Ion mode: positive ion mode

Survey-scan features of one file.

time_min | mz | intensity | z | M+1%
13.64 | 483.245 | 9.8e1 | 1 | 33
13.65 | 965.460 | 9.0e1 | 1 | 47
13.66 | 466.241 | 6.9e1 | - | -
13.67 | 505.223 | 2.2e2 | - | -
13.74 | 139.991 | 7.4e1 | - | -
14.15 | 279.223 | 1.2e2 | 1 | 21
14.15 | 335.140 | 7.7e1 | - | -
14.22 | 733.401 | 1.1e2 | - | -
14.22 | 531.372 | 1.1e2 | 1 | 49
14.30 | 633.371 | 1.2e2 | - | -
14.30 | 599.367 | 8.3e1 | - | -
14.30 | 600.376 | 8.3e1 | - | -
14.30 | 616.370 | 7.2e1 | - | -
14.31 | 617.384 | 9.8e1 | 1 | 37
14.33 | 143.964 | 6.6e1 | - | -
14.39 | 139.991 | 8.5e1 | - | -
14.43 | 184.983 | 6.8e1 | - | -
14.43 | 184.985 | 7.1e1 | - | -
14.51 | 139.990 | 8.7e1 | - | -
14.54 | 505.221 | 1.5e2 | - | -
14.57 | 143.964 | 6.6e1 | - | -
14.60 | 466.239 | 8.0e1 | - | -
14.62 | 311.247 | 8.1e1 | - | -
14.65 | 466.238 | 6.7e1 | - | -
14.69 | 465.234 | 2.5e2 | - | -
14.69 | 447.227 | 2.4e2 | 1 | 25
14.69 | 731.384 | 7.2e1 | - | -
14.70 | 505.225 | 1.6e2 | - | -
14.73 | 539.158 | 9.6e1 | - | -
14.73 | 311.247 | 8.2e1 | - | -
14.77 | 505.222 | 1.5e2 | 1 | 30
14.85 | 541.160 | 7.4e1 | - | -
14.95 | 541.172 | 9.2e1 | - | -
14.98 | 313.261 | 1.7e2 | 1 | 26
15.02 | 243.879 | 8.9e1 | - | -
15.06 | 508.244 | 6.9e1 | - | -
15.09 | 184.985 | 1.4e2 | - | -
15.10 | 140.997 | 9.6e1 | - | -
15.10 | 113.019 | 9.4e1 | - | -
15.12 | 139.991 | 2.1e2 | - | -
